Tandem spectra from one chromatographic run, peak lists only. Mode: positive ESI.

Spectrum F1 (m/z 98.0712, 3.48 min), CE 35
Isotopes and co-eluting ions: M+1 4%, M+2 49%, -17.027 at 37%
54.0338;43
55.0178;3
56.0495;3
57.0447;25
58.0525;2
62.0900;2
70.0650;3
71.0604;3
71.0685;3
80.0877;2
81.0447;72
81.0698;10
98.0713;100

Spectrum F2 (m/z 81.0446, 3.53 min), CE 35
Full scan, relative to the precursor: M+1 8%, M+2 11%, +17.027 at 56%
54.0338;100
72.9640;14
79.0542;25
81.0446;52

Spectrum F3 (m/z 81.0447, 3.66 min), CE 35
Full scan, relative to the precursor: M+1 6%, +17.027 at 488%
54.0338;100
79.0542;59

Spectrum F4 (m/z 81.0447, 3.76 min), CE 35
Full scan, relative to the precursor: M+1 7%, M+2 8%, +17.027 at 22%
54.0338;100
79.0543;38

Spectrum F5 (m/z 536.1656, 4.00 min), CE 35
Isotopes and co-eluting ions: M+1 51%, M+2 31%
71.8913;1
73.0467;11
91.0573;6
149.0449;27
167.0555;16
184.0734;2
190.0711;2
191.9435;1
221.0846;6
223.0641;6
225.0433;7
239.0954;5
240.7519;1
281.0514;35
283.0308;8
285.0102;1
299.0622;100
344.9769;19
359.0288;10
362.6940;1
415.0376;16
503.1087;26
519.1403;7
527.7887;2
532.5535;1
533.5522;1
536.1661;6

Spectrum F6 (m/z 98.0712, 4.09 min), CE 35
70.0651;19
71.0684;27
81.0698;61
98.0713;100

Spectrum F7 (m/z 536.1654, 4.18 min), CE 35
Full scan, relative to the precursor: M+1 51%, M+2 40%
73.0466;9
91.0572;7
104.1070;2
116.1292;2
123.1397;2
149.0449;27
153.8544;1
159.9534;1
167.0553;20
185.0884;2
221.0847;6
223.0639;4
225.0429;6
239.0949;5
245.1172;1
265.0199;2
281.0514;36
283.0313;7
299.0623;100
322.0787;3
341.0186;3
344.9770;20
359.0289;8
415.0375;19
503.1090;26
503.1463;2
519.1395;9
536.1675;6

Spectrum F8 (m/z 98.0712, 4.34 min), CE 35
55.0178;24
57.0447;24
66.0630;16
70.0651;27
71.0685;35
81.0449;22
81.0699;28
98.0715;100

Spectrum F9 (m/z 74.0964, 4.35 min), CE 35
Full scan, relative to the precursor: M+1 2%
56.0495;1
74.0964;100

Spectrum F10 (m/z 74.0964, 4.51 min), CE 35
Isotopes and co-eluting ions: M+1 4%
56.0494;1
74.0964;100

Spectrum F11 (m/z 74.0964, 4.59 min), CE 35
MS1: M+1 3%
53.0134;1
74.0964;100

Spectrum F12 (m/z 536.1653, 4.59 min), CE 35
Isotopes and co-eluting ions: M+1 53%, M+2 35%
73.0467;12
91.0572;9
148.0794;1
149.0450;31
167.0554;18
190.0719;2
199.8766;1
221.0845;7
223.0635;6
225.0432;8
239.0955;4
281.0515;36
283.0309;9
297.0834;3
299.0622;100
322.0790;2
326.9669;2
341.0193;3
344.9770;22
359.0297;9
415.0376;19
434.9791;1
486.3393;1
503.1086;25
519.1390;9
536.1674;4

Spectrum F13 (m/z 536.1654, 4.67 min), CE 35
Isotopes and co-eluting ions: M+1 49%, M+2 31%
73.0466;11
91.0572;6
104.1068;2
113.0493;1
149.0450;26
167.0554;17
184.0740;2
221.0844;4
223.0638;4
225.0430;6
239.0951;5
281.0515;38
283.0307;5
297.0822;2
299.0623;100
326.9664;3
341.0191;2
342.2892;2
344.9769;17
359.0294;9
398.2973;1
415.0373;17
503.1088;26
519.1396;8
536.1666;7

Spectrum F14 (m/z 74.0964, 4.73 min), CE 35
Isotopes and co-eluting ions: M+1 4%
53.0134;1
74.0964;100

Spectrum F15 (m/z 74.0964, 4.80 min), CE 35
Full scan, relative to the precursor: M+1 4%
53.0134;1
74.0963;100

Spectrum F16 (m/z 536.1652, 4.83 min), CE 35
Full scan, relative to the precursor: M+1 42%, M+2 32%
73.0467;11
91.0572;8
117.0699;1
149.0449;29
167.0553;19
184.0736;3
221.0845;8
223.0638;6
225.0430;6
239.0951;6
281.0512;33
283.0308;7
297.0825;2
299.0622;100
322.0762;2
325.2711;1
326.9662;2
341.0188;3
344.9768;19
359.0288;7
415.0373;17
459.8358;1
503.1087;27
515.9537;1
519.1396;8
536.1666;5

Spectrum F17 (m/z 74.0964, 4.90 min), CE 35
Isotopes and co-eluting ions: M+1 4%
53.0134;1
74.0964;100

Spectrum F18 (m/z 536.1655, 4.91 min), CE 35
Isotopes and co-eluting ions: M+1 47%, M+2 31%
73.0467;12
91.0573;7
95.0418;1
104.1071;1
114.1554;1
131.1762;1
149.0450;26
167.0554;18
221.0843;4
223.0644;5
225.0435;8
239.0953;6
248.9518;1
265.0189;2
281.0515;34
283.0310;8
297.0840;3
299.0623;100
325.1921;1
341.0190;2
344.9771;19
359.0290;9
367.9631;1
399.0056;1
415.0376;23
503.1087;31
519.1396;10
536.1663;5

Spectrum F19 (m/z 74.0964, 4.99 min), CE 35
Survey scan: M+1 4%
56.0495;1
74.0963;100

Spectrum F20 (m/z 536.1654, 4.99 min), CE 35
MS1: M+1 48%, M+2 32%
73.0467;11
73.8892;1
79.0918;2
91.0572;7
141.8983;1
149.0449;26
167.0554;16
184.0739;3
196.9733;1
221.0844;4
223.0640;3
225.0431;6
239.0953;5
265.0199;1
281.0515;32
283.0310;7
297.0817;2
299.0623;100
326.9660;2
341.0186;3
344.9771;18
345.2281;1
359.0292;9
415.0374;19
500.5656;1
503.1089;24
519.1396;9
536.1663;5

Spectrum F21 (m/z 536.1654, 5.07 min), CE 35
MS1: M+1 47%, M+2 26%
73.0467;10
91.0573;7
149.0449;28
167.0554;18
177.8487;1
184.0742;1
221.0844;4
223.0634;4
225.0432;4
239.0952;7
265.0199;1
281.0516;34
283.0312;6
285.0081;1
297.0823;3
299.0623;100
322.0780;2
324.9848;2
326.9669;3
341.0183;3
344.9770;20
359.0292;11
415.0376;20
503.1087;28
519.1400;10
521.1168;2
536.1674;6

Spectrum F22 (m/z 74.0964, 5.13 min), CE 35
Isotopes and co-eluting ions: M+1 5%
53.0134;1
74.0964;100

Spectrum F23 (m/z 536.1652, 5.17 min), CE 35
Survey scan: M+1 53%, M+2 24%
72.9316;1
73.0466;11
91.0573;7
116.8363;1
137.8507;1
149.0449;26
167.0553;20
214.1469;1
221.0847;6
223.0641;5
225.0432;5
239.0954;6
281.0514;35
283.0304;9
297.0822;2
299.0623;100
324.9865;2
326.9666;2
341.0183;3
344.9771;18
359.0291;9
415.0376;19
424.9704;1
503.1087;30
519.1405;9
530.1652;2
533.3539;1
536.1663;6

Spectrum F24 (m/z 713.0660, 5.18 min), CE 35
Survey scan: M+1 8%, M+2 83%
88.0642;3
103.8942;2
177.0453;71
179.0425;76
181.0396;17
182.0877;1
196.0687;2
230.0485;3
232.0463;7
234.0423;2
283.0530;38
285.0501;100
287.0472;55
289.0441;5
290.0059;2
336.0569;8
338.0542;30
339.0521;3
340.0510;22
342.0467;4
369.3252;2
389.0616;2
391.0575;7
393.0546;8
395.0492;3
446.0569;2
470.9021;2
690.7339;3

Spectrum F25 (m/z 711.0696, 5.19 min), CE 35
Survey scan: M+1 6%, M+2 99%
88.0636;3
177.0439;78
179.0409;51
181.0376;3
184.0741;4
192.2259;2
196.0677;3
223.0980;2
230.0472;7
232.0443;7
283.0504;69
285.0474;100
287.0444;27
336.0537;18
337.0529;4
338.0508;35
339.0495;3
340.0477;12
346.9906;1
389.0590;3
391.0537;7
393.0503;5
550.1291;2

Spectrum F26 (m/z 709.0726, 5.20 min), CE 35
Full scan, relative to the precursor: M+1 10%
87.9057;2
88.0638;4
144.0940;2
177.0439;84
179.0409;23
184.0736;5
194.0701;4
230.0472;6
232.0440;3
283.0504;100
285.0474;59
336.0538;26
338.0507;22
389.0568;5
391.0535;3
437.9446;2
599.5146;2

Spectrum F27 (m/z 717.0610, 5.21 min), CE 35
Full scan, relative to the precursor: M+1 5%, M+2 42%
88.0641;4
90.0613;3
93.1291;3
164.9426;3
177.0453;35
179.0425;86
181.0395;47
183.0361;6
232.0455;6
234.0434;9
283.0529;11
285.0500;77
287.0471;100
289.0444;50
290.0056;5
291.0410;6
291.2762;3
306.1462;3
338.0547;13
340.0508;37
342.0483;30
344.0447;7
393.0549;6
395.0510;5
397.0486;3
398.9809;3
507.2669;4
531.4606;3

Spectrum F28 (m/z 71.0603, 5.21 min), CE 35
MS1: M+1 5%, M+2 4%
71.0602;100

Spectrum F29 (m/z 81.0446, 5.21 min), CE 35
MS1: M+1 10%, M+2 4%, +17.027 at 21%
54.0339;100
64.9889;58

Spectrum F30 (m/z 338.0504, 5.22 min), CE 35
71.0368;30
74.0874;29
88.0636;45
90.0194;29
96.9951;34
102.0881;29
107.0836;33
129.1419;31
154.0864;100
155.0902;53
177.0439;43
178.8818;31
179.0411;35
182.0818;99
183.0850;67
195.8565;30
290.2202;34

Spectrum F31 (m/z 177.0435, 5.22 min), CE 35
134.0965;100
136.0619;84
159.0472;7

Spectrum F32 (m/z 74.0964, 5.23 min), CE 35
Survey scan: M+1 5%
74.0965;100

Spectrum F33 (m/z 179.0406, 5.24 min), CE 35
53.0066;28
79.0540;30
102.9566;35
103.9642;40
115.9641;76
120.0810;100
125.9724;28
137.1075;41

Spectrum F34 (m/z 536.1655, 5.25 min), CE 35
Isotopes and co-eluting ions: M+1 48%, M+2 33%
73.0468;10
91.0573;6
96.1232;1
149.0450;25
155.1608;1
167.0554;20
221.0851;6
223.0645;3
225.0435;6
239.0955;5
263.9892;2
265.0202;1
266.9981;2
281.0516;37
283.0310;7
293.1075;2
299.0341;2
299.0624;100
326.9664;4
341.0199;3
344.9773;19
359.0294;10
415.0377;19
493.8141;2
503.1089;25
508.7685;1
519.1403;8
536.1671;5

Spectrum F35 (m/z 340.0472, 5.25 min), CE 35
61.9367;73
66.0181;74
68.8960;89
73.0341;76
88.0636;100
98.9918;95
109.0363;73
177.1933;76
179.0404;100
249.2964;76
279.8587;81

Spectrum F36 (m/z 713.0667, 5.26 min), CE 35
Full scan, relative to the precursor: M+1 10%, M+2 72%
88.0635;1
105.0902;1
177.0439;98
178.0407;1
179.0409;100
181.0380;23
230.0474;3
232.0443;4
283.0505;26
285.0475;59
287.0446;37
289.0417;4
336.0539;14
337.0525;2
338.0510;43
338.0749;1
339.0494;7
340.0479;34
340.0717;1
341.0460;2
342.0448;8
391.0548;1
393.0530;1
444.0568;1
446.0549;3
448.0517;2
713.0679;2

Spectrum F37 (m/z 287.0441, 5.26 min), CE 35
57.7046;53
60.9467;59
61.4329;53
64.8753;55
87.2442;55
96.9024;58
149.2630;68
149.6076;57
149.6155;100
149.6263;63
149.6468;58
152.1514;56
178.2822;92
204.3040;58

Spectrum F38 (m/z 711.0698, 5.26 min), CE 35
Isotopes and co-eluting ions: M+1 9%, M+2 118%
88.0642;2
177.0454;100
179.0425;62
181.0396;8
230.0496;2
232.0463;2
283.0531;38
285.0502;54
287.0472;13
336.0571;20
337.0558;6
338.0295;2
338.0542;40
339.0526;3
340.0512;14
391.0567;1
444.0622;2
446.0570;1
711.0792;2

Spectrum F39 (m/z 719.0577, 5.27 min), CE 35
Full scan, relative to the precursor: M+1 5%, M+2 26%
88.0641;5
108.0683;4
117.0161;4
169.8590;4
177.0452;26
179.0425;77
181.0396;62
183.0367;13
210.8205;4
218.1432;4
234.0428;6
283.0522;5
285.0501;39
287.0471;100
289.0441;80
291.0410;17
318.1044;4
340.0512;22
342.0479;35
344.0455;15
395.0503;8
397.0496;7
428.7922;4
494.7615;4
545.4993;4
578.4395;5
605.6935;4

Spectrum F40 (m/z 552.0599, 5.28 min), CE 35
86.0127;8
88.0639;15
177.0439;100
179.0410;87
181.0376;20
209.7756;8
211.1055;10
214.0651;9
240.9301;10
283.0507;62
285.0477;96
287.0447;44
336.0548;16
338.0514;44
340.0474;30
391.0570;9
393.0514;10
444.0578;12
446.0550;20

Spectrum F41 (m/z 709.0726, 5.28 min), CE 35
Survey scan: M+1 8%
177.0439;100
179.0410;28
184.0734;1
230.0473;3
232.0441;2
265.9840;1
283.0505;57
285.0475;35
311.9664;1
336.0540;27
337.0524;4
338.0510;24

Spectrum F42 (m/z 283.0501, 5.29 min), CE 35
76.0995;74
87.0193;65
103.9969;64
123.0495;64
138.0611;66
169.1957;60
202.8460;59
234.9393;100

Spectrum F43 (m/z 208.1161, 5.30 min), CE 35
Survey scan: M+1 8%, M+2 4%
79.0542;3
92.0574;1
94.0733;2
104.0576;19
108.0525;9
121.0841;100
132.0525;12
150.0632;5
162.1107;11
167.0896;5
208.1165;38

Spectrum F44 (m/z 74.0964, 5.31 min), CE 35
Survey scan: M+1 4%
74.0964;100

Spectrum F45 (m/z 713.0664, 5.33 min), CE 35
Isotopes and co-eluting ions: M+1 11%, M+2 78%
88.0634;1
177.0438;93
179.0409;100
181.0379;21
196.0675;1
230.0471;2
232.0439;4
283.0503;30
285.0473;68
286.0433;1
287.0443;38
289.0414;5
336.0535;13
337.0516;2
338.0507;41
338.0747;1
339.0489;9
340.0233;1
340.0475;35
341.0464;1
342.0445;7
444.0579;1
446.0541;2
448.0520;1
711.0696;1
713.0676;1

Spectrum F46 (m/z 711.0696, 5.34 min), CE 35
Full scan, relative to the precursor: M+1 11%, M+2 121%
88.0635;1
177.0439;100
179.0410;67
181.0380;7
184.0738;1
230.0474;3
232.0445;2
283.0505;42
285.0475;57
287.0445;15
336.0538;23
337.0523;6
338.0261;1
338.0510;43
339.0488;3
340.0480;14
389.0571;1
391.0539;2
444.0584;2
446.0558;1
711.0698;2

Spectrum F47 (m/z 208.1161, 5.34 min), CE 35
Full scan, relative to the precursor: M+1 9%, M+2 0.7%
57.8952;3
62.0827;3
79.0545;3
100.9569;4
104.0576;13
105.0610;21
107.0857;3
108.0526;5
109.0563;7
111.0804;4
117.9596;38
118.9677;9
121.0843;53
122.0876;100
125.0226;3
130.9671;3
132.0526;4
133.0559;13
151.0665;4
163.1142;14
168.0932;9

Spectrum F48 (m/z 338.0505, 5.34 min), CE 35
71.0370;44
76.9665;28
82.9429;23
88.0636;60
94.0929;23
96.9953;34
144.9791;30
154.0867;77
155.0897;43
182.0818;77
183.0850;100
202.1056;24
299.0034;26

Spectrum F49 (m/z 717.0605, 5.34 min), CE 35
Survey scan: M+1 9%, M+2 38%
177.0453;44
179.0424;100
181.0395;59
182.0007;2
183.0365;7
183.9970;3
215.8907;2
232.0460;3
236.9075;2
283.0529;9
285.0501;41
287.0470;58
289.0442;31
290.0051;4
291.0417;6
292.0016;2
336.0554;2
338.0539;15
339.0518;3
340.0509;39
341.0496;5
342.0479;25
344.0451;7
467.3735;2
490.0671;2
508.7500;2

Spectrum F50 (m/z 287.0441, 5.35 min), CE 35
71.1010;97
71.9261;88
166.9440;85
231.9033;86
241.0208;100

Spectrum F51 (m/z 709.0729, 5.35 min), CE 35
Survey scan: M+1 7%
87.9138;1
88.0636;2
133.8296;1
137.1255;1
169.0231;1
177.0439;100
179.0410;31
184.0739;2
226.2790;1
230.0470;3
232.0427;1
283.0504;51
285.0475;32
336.0538;27
337.0521;2
338.0511;21
399.6649;2
411.1758;1
414.1446;1
617.4472;1
654.3253;1

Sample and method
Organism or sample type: Homo sapiens
MS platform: Thermo Orbitrap Fusion Lumos Tribrid
Study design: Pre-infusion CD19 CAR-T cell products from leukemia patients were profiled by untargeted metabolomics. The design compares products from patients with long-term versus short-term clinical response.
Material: pre-infusion CD19 CAR-T cells
Clinical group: leukemia
Method: HILIC positive mode
This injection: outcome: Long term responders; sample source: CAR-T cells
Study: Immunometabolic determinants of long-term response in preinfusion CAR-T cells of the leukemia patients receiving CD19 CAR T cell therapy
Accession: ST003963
